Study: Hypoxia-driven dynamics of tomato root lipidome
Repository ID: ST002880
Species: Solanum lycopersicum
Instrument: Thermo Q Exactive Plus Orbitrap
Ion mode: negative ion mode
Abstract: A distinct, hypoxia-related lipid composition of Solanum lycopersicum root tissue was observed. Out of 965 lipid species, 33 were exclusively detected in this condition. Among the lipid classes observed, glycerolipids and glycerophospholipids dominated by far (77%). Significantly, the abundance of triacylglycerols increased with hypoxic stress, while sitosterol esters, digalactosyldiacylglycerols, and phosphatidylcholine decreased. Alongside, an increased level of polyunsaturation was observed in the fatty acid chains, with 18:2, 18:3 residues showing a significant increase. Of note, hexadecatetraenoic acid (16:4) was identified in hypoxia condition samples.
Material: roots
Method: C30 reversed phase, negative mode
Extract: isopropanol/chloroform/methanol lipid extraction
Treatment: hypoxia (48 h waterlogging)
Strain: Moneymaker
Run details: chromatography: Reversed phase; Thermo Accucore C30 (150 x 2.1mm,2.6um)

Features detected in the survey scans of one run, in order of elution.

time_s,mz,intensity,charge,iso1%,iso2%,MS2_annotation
679,116.9195,8.7e5,-,-,-,
679,100.9321,1.7e6,-,-,-,
685,144.9222,6.3e6,1,1,2,
685,116.9271,3.9e6,-,-,-,
685,132.9222,2.5e6,-,-,-,
685,212.9103,9.3e5,-,-,-,
685,145.9224,7.1e5,-,-,-,
685,117.9350,5.0e5,-,-,-,
685,226.9781,5.4e5,-,-,-,
687,100.9322,1.6e6,-,-,-,
688,113.9875,5.0e5,-,-,-,
688,686.4769,5.6e5,-,-,-,
702,826.5606,1.6e7,1,50,14,
703,800.5449,4.6e6,1,48,13,PC 34:3; C42H78NO8P [M+HCOO]-
703,757.5026,5.4e5,-,-,-,PG 35:3; C41H75O10P [M-H]-
705,833.5185,9.7e6,1,47,14,PI 34:2; C43H79O13P [M-H]-
707,821.5425,1.3e6,1,50,15,
708,985.6104,7.3e5,1,54,20,
708,742.5478,6.7e5,1,46,13,C41H76NO10-
709,959.5948,5.4e5,1,61,18,
712,810.5294,9.2e5,1,45,13,
714,695.4658,1.1e6,-,-,-,
716,772.5581,2.3e6,1,47,13,C42H78NO11-
717,100.9321,7.1e5,-,-,-,
719,788.5449,8.1e5,1,56,16,PC 33:2; C41H78NO8P [M+HCOO]-
721,383.3531,1.8e6,1,27,4,
732,738.5081,1.5e7,1,45,11,PE 36:4; C41H74NO8P [M-H]-
734,712.4924,5.8e6,1,44,11,PE 34:3; C39H72NO8P [M-H]-
735,745.5026,4.4e6,1,43,12,PG 34:2; C40H75O10P [M-H]-
738,782.6380,6.0e5,1,49,13,
742,840.5761,9.9e5,1,51,14,
746,814.5605,2.4e6,1,47,14,PC 35:3; C43H80NO8P [M+HCOO]-
747,847.5341,3.3e6,1,46,14,PI 35:2; C44H81O13P [M-H]-
749,700.4925,1.1e6,1,44,11,PE 33:2; C38H72NO8P [M-H]-
757,112.9842,2.0e7,-,-,-,
757,116.9195,6.1e5,-,-,-,
761,158.9744,7.8e6,1,3,1,
761,740.5466,2.0e6,1,42,11,
762,100.9321,1.2e6,-,-,-,
764,115.9193,5.4e6,-,-,-,
764,144.9222,4.0e6,1,1,-,
764,116.9271,2.9e6,-,-,-,
764,132.9222,1.9e6,-,-,-,
764,159.9745,8.7e5,-,-,-,
764,116.9195,6.5e5,1,8,21,
764,212.9103,5.3e5,-,-,-,
764,752.5236,5.1e5,1,45,11,PE 37:4; C42H76NO8P [M-H]-
767,726.5082,1.2e6,1,49,12,C40H74NO8P [M-H]-
778,802.5605,1.5e7,1,47,13,
778,759.5183,9.7e5,1,47,12,PG 35:2; C41H77O10P [M-H]-
782,823.5578,1.2e6,1,53,15,
786,961.6104,9.9e5,1,56,-,
788,786.5292,8.5e5,-,-,-,
792,828.5761,4.8e6,1,50,14,
794,575.5384,8.2e6,1,37,8,
794,643.5259,2.3e6,1,38,9,
794,574.5322,5.3e5,-,-,-,
795,158.9743,3.2e6,-,-,-,
795,835.5343,6.3e5,1,48,15,PI 34:1; C43H81O13P [M-H]-
795,689.5161,7.3e5,1,51,15,
799,671.4659,1.0e6,1,40,10,PA 34:2; C37H69O8P [M-H]-
799,100.9321,6.1e5,-,-,-,
799,797.6042,5.6e5,1,53,12,
812,100.9321,5.7e5,-,-,-,
812,721.5023,1.3e6,1,43,12,PG 32:0; C38H75O10P [M-H]-
814,714.5079,2.2e7,1,43,11,PE 34:2; C39H74NO8P [M-H]-
817,747.5182,5.5e5,-,-,-,PG 34:1; C40H77O10P [M-H]-
821,740.5237,2.5e6,1,44,11,PE 36:3; C41H76NO8P [M-H]-
823,816.5759,5.4e6,1,47,14,PC 35:2; C43H82NO8P [M+HCOO]-
826,773.5338,5.1e5,1,47,13,PG 36:2; C42H79O10P [M-H]-
826,828.5761,5.5e5,1,51,-,
836,842.5916,8.2e5,-,-,-,
839,709.5519,1.5e6,1,44,10,
845,212.9103,5.6e5,-,-,-,
846,158.9744,6.0e6,-,-,-,
846,100.9321,9.1e5,-,-,-,
846,116.9195,4.9e5,-,-,-,
855,735.5184,5.3e5,1,47,11,PG 33:0; C39H77O10P [M-H]-
855,728.5237,7.3e6,1,44,12,PE 35:2; C40H76NO8P [M-H]-
860,740.5239,9.1e5,1,46,11,PE 36:3; C41H76NO8P [M-H]-
873,804.5762,3.6e6,1,49,13,
879,587.4682,6.7e5,1,44,9,
884,187.0968,9.0e5,1,11,-,
884,173.0810,5.6e5,1,9,-,
884,145.0495,5.2e5,1,6,-,
887,433.3686,6.0e6,1,31,5,C28H49O3-
887,830.5919,2.3e6,1,51,15,PC 36:2; C44H84NO8P [M+HCOO]-
887,547.3616,8.9e5,1,32,6,
895,116.9195,7.0e5,1,7,27,
896,158.9744,7.4e6,1,3,3,
896,115.9193,5.8e6,1,0,6,
896,144.9223,4.8e6,1,1,3,
896,116.9271,3.2e6,-,-,-,
896,132.9222,2.0e6,-,-,-,
896,100.9321,1.3e6,-,-,-,
896,212.9103,8.7e5,-,-,-,
896,159.9745,8.3e5,1,9,-,
896,226.9780,6.2e5,1,5,-,
896,145.9224,5.5e5,1,10,-,
906,716.5238,2.0e6,1,43,10,PE 34:1; C39H76NO8P [M-H]-
908,742.5396,9.1e5,1,49,-,
908,830.5919,3.1e6,1,51,16,PC 36:2; C44H84NO8P [M+HCOO]-
918,818.5920,1.4e6,1,51,13,
926,158.9744,8.2e6,-,-,-,
939,956.6749,5.8e5,1,62,21,
943,742.5394,3.9e6,1,44,11,
953,158.9744,8.8e6,-,-,-,
953,132.9221,2.3e6,-,-,-,
953,100.9321,1.6e6,-,-,-,
953,730.5394,9.1e5,1,41,13,PE 35:1; C40H78NO8P [M-H]-
956,116.9271,3.9e6,-,-,-,
957,113.9875,5.6e5,-,-,-,
962,113.9875,5.3e5,-,-,-,
969,113.9875,5.2e5,-,-,-,
976,814.5605,8.1e5,1,44,15,C44H82NO10P [M-H]-
976,258.9007,6.9e5,-,-,-,
976,113.9875,5.7e5,-,-,-,
977,158.9744,1.1e7,-,-,-,
977,156.9799,5.7e5,1,5,18,
979,226.9780,9.8e5,-,-,-,
983,212.9102,1.7e6,-,-,-,
983,117.9349,6.5e5,-,-,-,
984,116.9195,1.0e6,-,-,-,
986,100.9321,1.8e6,-,-,-,
988,117.9349,6.6e5,-,-,-,
989,471.3841,8.7e5,1,33,6,
995,768.5549,8.9e5,1,48,14,PE 38:3; C43H80NO8P [M-H]-
1000,117.9349,5.4e5,-,-,-,
1005,113.9875,5.4e5,-,-,-,
1007,113.9875,6.0e5,-,-,-,
1008,158.9743,5.7e6,-,-,-,
1008,832.6075,9.5e5,1,51,16,
1015,134.8935,6.4e5,-,-,-,
1016,158.9744,9.6e6,-,-,-,
1016,117.9349,5.2e5,-,-,-,
1017,937.5337,7.9e5,1,77,36,
1018,116.9196,5.8e5,-,-,-,
1020,134.8934,7.8e5,-,-,-,
1024,860.6469,8.0e5,1,55,16,C47H90NO12-
1027,932.6752,6.9e5,1,57,-,
1028,116.9196,5.7e5,-,-,-,
1032,840.5759,5.7e5,-,-,-,C46H84NO10P [M-H]-
1034,158.9744,9.5e6,-,-,-,
1034,100.9321,1.8e6,-,-,-,
1034,113.9875,5.8e5,-,-,-,
1034,116.9195,9.5e5,-,-,-,
1034,117.9349,6.4e5,-,-,-,
1041,116.9196,6.4e5,-,-,-,
1047,858.6230,8.2e5,1,52,14,PC 38:2; C46H88NO8P [M+HCOO]-
1057,116.9196,6.6e5,-,-,-,
1058,117.9349,6.3e5,-,-,-,
1060,651.5359,1.0e6,1,46,11,
1064,134.8934,5.9e5,-,-,-,
1065,258.9007,8.0e5,-,-,-,
1066,116.9196,5.5e5,-,-,-,
1067,134.8934,7.0e5,-,-,-,
1070,100.9321,1.4e6,-,-,-,
1073,158.9744,9.9e6,-,-,-,
1074,842.6365,5.6e5,1,51,15,C47H88NO11-
1078,113.9875,6.3e5,-,-,-,
1080,113.9875,5.6e5,-,-,-,
1081,770.5705,2.8e6,1,48,12,
1088,117.9349,7.0e5,-,-,-,
1090,212.9103,2.0e6,-,-,-,
1092,145.9225,8.6e5,-,-,-,
1093,158.9744,1.0e7,-,-,-,
1093,115.9193,9.1e6,-,-,-,
1093,144.9223,7.7e6,-,-,-,
1093,100.9321,2.0e6,-,-,-,
1099,113.9875,6.1e5,-,-,-,
1101,766.5817,8.1e5,1,48,-,
1103,698.5943,7.6e5,1,41,-,
1110,842.5919,1.4e6,-,-,-,C46H86NO10P [M-H]-
1111,843.5953,7.1e5,1,30,-,
1119,113.9875,6.1e5,-,-,-,
1119,100.9322,1.6e6,-,-,-,
1120,117.9350,5.9e5,-,-,-,
1133,796.5865,1.6e6,1,50,15,PE 40:3; C45H84NO8P [M-H]-
1139,117.9350,6.0e5,-,-,-,
1141,226.9780,1.2e6,1,6,-,
1146,187.0968,6.8e5,1,9,-,
1146,113.9875,6.3e5,-,-,-,
1150,784.5864,1.4e6,1,46,14,PE 39:2; C44H84NO8P [M-H]-
1155,682.5992,1.7e6,1,46,13,
1157,750.5867,1.4e6,1,49,14,
1157,796.5768,7.8e5,1,60,-,
1161,116.9271,5.3e6,-,-,-,
1161,132.9222,3.2e6,-,-,-,
1161,888.6783,1.1e6,1,55,18,C49H94NO12-
1161,117.9349,7.0e5,-,-,-,
1162,158.9744,1.3e7,1,3,3,
1162,100.9321,2.2e6,-,-,-,
1162,116.9195,1.1e6,1,8,16,
1162,156.9799,6.7e5,-,-,-,
1164,117.9273,6.3e5,-,-,-,
1164,159.9746,1.4e6,1,10,1,
1177,856.6073,6.7e5,-,-,-,C47H88NO10P [M-H]-
1184,886.6543,1.6e6,1,54,17,PC 40:2; C48H92NO8P [M+HCOO]-
1184,113.9875,6.2e5,-,-,-,
1190,113.9875,5.7e5,-,-,-,
1191,116.9196,6.0e5,-,-,-,
1199,144.9222,6.5e6,-,-,-,
1199,212.9102,1.6e6,-,-,-,
1199,145.9224,8.2e5,1,9,2,
1200,112.9842,2.7e7,1,2,-,
1200,100.9321,1.8e6,-,-,-,
1201,116.9195,8.3e5,-,-,-,
1203,810.6013,8.8e5,1,46,14,PE 41:3; C46H86NO8P [M-H]-
1206,156.9799,5.5e5,-,-,-,
1207,158.9744,1.1e7,1,3,3,
1207,115.9193,8.5e6,1,0,7,
1207,116.9271,4.9e6,-,-,-,
1207,132.9221,3.0e6,-,-,-,
1207,159.9745,1.2e6,-,-,-,
1207,116.9195,9.4e5,1,9,15,
1207,117.9349,6.6e5,-,-,-,
1212,870.6676,6.6e5,1,54,20,C49H92NO11-
1212,557.4937,2.0e6,1,42,9,
1219,798.6018,4.4e6,1,48,13,PE 40:2; C45H86NO8P [M-H]-
1227,696.6149,8.8e5,1,47,13,
1227,764.6022,9.1e5,1,46,11,
1228,115.9193,7.6e6,1,0,7,
1228,132.9222,2.9e6,-,-,-,
1228,100.9321,1.7e6,-,-,-,
1228,145.9224,7.4e5,1,11,-,
1228,117.9349,6.5e5,-,-,-,
1230,144.9222,6.4e6,-,-,-,
1231,116.9271,4.5e6,-,-,-,
1231,117.9349,6.0e5,-,-,-,
1232,212.9102,1.9e6,-,-,-,
1232,116.9195,9.0e5,1,7,-,
1233,226.9780,1.1e6,1,6,-,
1235,113.9875,6.0e5,-,-,-,
1243,158.9744,7.0e6,-,-,-,
1243,726.6255,8.7e5,-,-,-,C43H84NO7-
1243,794.6129,6.8e5,1,45,12,
1246,870.6229,7.1e5,1,53,18,C48H90NO10P [M-H]-
1250,158.9744,5.8e6,-,-,-,
1250,900.6700,5.6e5,-,-,-,PC 41:2; C49H94NO8P [M+HCOO]-
1256,881.6513,6.3e5,1,60,21,
1268,113.9875,6.1e5,-,-,-,
1270,571.5095,1.1e6,1,41,9,
1271,824.6176,1.1e6,1,53,-,PE 42:3; C47H88NO8P [M-H]-
1273,116.9195,7.2e5,-,-,-,
1275,226.9780,9.8e5,1,5,-,
1284,812.6175,2.7e6,1,51,14,PE 41:2; C46H88NO8P [M-H]-
1295,778.6179,1.8e6,1,46,13,
1296,144.9222,5.8e6,-,-,-,
1296,710.6305,3.3e6,1,48,13,C43H84NO6-
1296,824.6078,8.3e5,1,59,21,
1296,158.9744,9.3e6,-,-,-,
1296,115.9193,7.8e6,1,0,3,
1296,100.9321,1.6e6,-,-,-,
1296,116.9195,8.7e5,1,7,17,
1296,145.9224,6.8e5,-,-,-,
1296,117.9349,5.8e5,-,-,-,
1317,914.6856,1.1e6,1,55,18,PC 42:2; C50H96NO8P [M+HCOO]-
1322,158.9744,6.4e6,-,-,-,
1332,158.9744,9.7e6,-,-,-,
1332,115.9193,7.7e6,1,0,7,
1332,144.9222,6.3e6,1,1,2,
1332,116.9271,4.7e6,-,-,-,
1332,132.9222,2.8e6,1,0,3,
1332,100.9321,1.8e6,-,-,-,
1332,212.9102,1.7e6,-,-,-,
1332,226.9780,1.3e6,1,5,1,
1332,116.9195,8.9e5,1,7,22,
1332,145.9224,7.3e5,1,10,-,
1332,117.9349,7.1e5,-,-,-,
1332,113.9875,5.9e5,-,-,-,
1332,156.9799,4.9e5,1,5,11,
1342,857.6511,2.8e6,1,57,18,
1350,826.6332,3.4e6,1,50,14,PE 42:2; C47H90NO8P [M-H]-
1350,831.6357,9.0e5,1,57,19,
1356,158.9744,5.2e6,-,-,-,
1358,113.9875,5.0e5,-,-,-,
1362,724.6462,6.5e5,1,54,12,C44H86NO6-
1364,117.9349,5.5e5,-,-,-,
1372,117.9349,6.6e5,-,-,-,
1372,117.9272,5.2e5,-,-,-,
1372,158.9744,9.7e6,-,-,-,
1372,115.9193,8.1e6,-,-,-,
1372,144.9222,6.5e6,1,1,1,
1372,116.9271,4.8e6,-,-,-,
1372,132.9222,2.9e6,-,-,-,
1372,212.9102,2.1e6,-,-,-,
1372,100.9321,1.7e6,-,-,-,
1372,226.9780,1.7e6,-,-,-,
1372,159.9745,1.1e6,1,10,1,
1372,116.9195,9.4e5,-,-,-,
1372,145.9224,7.9e5,1,9,-,
1372,156.9799,5.1e5,-,-,-,
1376,113.9875,5.7e5,-,-,-,
1385,871.6668,7.4e5,1,56,19,
1388,857.6511,2.0e6,1,57,20,
1390,845.6512,7.4e5,-,-,-,
1397,100.9321,6.9e5,-,-,-,
1404,158.9744,7.8e6,1,3,3,
1404,115.9193,6.0e6,1,0,8,
1404,144.9223,4.5e6,1,1,1,
1404,116.9271,3.7e6,-,-,-,
1404,132.9222,2.1e6,-,-,-,
1404,212.9103,1.4e6,-,-,-,
1404,100.9321,1.2e6,-,-,-,
1404,226.9780,1.1e6,1,5,-,
1404,116.9195,6.9e5,-,-,-,
1404,113.9875,6.4e5,-,-,-,
1404,145.9224,5.2e5,1,10,-,
1406,159.9745,8.7e5,-,-,-,
1407,112.9842,2.9e7,-,-,-,
1411,840.6487,1.3e6,1,55,16,PE 43:2; C48H92NO8P [M-H]-
1411,113.9875,5.5e5,-,-,-,
1414,158.9744,5.7e6,-,-,-,
1417,871.6671,6.7e5,1,61,18,
1419,158.9744,7.6e6,-,-,-,
1421,226.9781,1.3e6,1,6,-,
1422,100.9322,9.9e5,-,-,-,
1429,859.6669,3.1e6,1,57,18,
1429,158.9748,1.4e6,-,-,-,
1435,828.6492,5.3e5,1,54,15,C47H92NO8P [M-H]-
1440,248.9602,6.4e5,1,4,-,
1442,117.9350,5.0e5,-,-,-,
1445,212.9103,2.1e6,-,-,-,
1445,116.9195,7.6e5,-,-,-,
1446,117.9349,5.8e5,-,-,-,
1448,226.9780,2.2e6,1,5,1,
1448,159.9745,9.7e5,1,10,-,
1448,145.9224,6.1e5,1,9,-,
1449,158.9744,8.2e6,1,3,3,
1449,115.9193,6.7e6,1,0,7,
1449,144.9223,5.2e6,1,1,1,
1449,116.9271,4.1e6,-,-,-,
1449,132.9222,2.4e6,-,-,-,
1449,100.9321,1.4e6,-,-,-,
1461,885.6826,7.4e5,1,60,21,
1461,873.6826,9.4e5,1,59,18,
1463,854.6645,9.7e5,1,54,16,PE 44:2; C49H94NO8P [M-H]-
1467,665.5880,8.8e5,1,50,13,
1472,113.9875,6.6e5,-,-,-,
1472,116.9195,5.2e5,-,-,-,
1483,134.8934,5.0e5,-,-,-,
1484,112.9842,3.2e7,1,2,-,
1484,158.9744,7.4e6,-,-,-,
1484,144.9223,4.1e6,-,-,-,
1484,116.9271,3.6e6,-,-,-,
1484,100.9321,1.2e6,-,-,-,
1484,159.9745,8.5e5,1,10,1,
1484,116.9195,6.5e5,-,-,-,
1484,145.9224,4.9e5,-,-,-,
1486,132.9222,2.0e6,-,-,-,
1486,115.9193,5.4e6,-,-,-,
1486,226.9780,2.2e6,1,5,-,
1486,212.9103,2.0e6,-,-,-,
1487,100.9321,1.1e6,-,-,-,
1488,116.9195,5.6e5,-,-,-,
1497,100.9321,9.2e5,-,-,-,
1497,248.9602,8.7e5,1,5,-,
1512,222.8777,5.5e5,1,3,-,
1518,887.6983,6.9e5,1,57,20,
1519,641.5879,5.7e6,1,48,13,
1522,100.9321,9.9e5,-,-,-,
1522,134.8934,5.3e5,-,-,-,
1530,248.9602,1.4e6,-,-,-,
1530,271.0160,5.8e5,1,6,-,
1530,226.9780,2.9e6,1,4,1,
1530,212.9103,2.1e6,-,-,-,
1530,100.9321,1.0e6,-,-,-,
1534,134.8934,5.6e5,-,-,-,
1537,100.9321,6.4e5,-,-,-,
1537,113.9875,6.0e5,-,-,-,
1540,655.6036,8.5e5,1,48,12,
1540,913.7140,5.1e5,1,64,20,
1546,100.9321,8.4e5,-,-,-,
1553,180.9722,1.2e6,1,3,-,
1553,222.8777,7.0e5,-,-,-,
1556,197.9625,1.4e6,1,3,-,
1556,271.0160,1.2e6,1,6,-,
1558,248.9602,5.0e6,1,5,1,
1564,100.9321,7.9e5,-,-,-,
1564,113.9875,6.6e5,-,-,-,
1567,134.8934,5.4e5,-,-,-,
1575,669.6193,9.4e5,1,52,13,
1579,113.9875,6.3e5,-,-,-,
1582,134.8934,5.3e5,-,-,-,
1583,113.9875,6.8e5,-,-,-,
1584,226.9780,2.9e6,1,5,-,
1584,212.9103,1.7e6,-,-,-,
1591,271.0160,1.1e6,-,-,-,
1593,248.9602,5.7e6,1,5,1,
1593,197.9624,1.4e6,1,3,1,
1593,180.9721,1.4e6,-,-,-,
1593,222.8777,7.1e5,1,2,-,
1597,941.7448,1.5e6,1,65,23,
1600,915.7295,5.8e5,1,65,17,
1602,113.9875,6.5e5,-,-,-,
1608,248.9602,4.5e6,1,5,1,
1608,271.0159,1.2e6,1,7,1,
1608,197.9624,1.2e6,1,2,-,
1608,222.8777,5.0e5,-,-,-,
1613,941.7448,7.8e5,1,66,23,
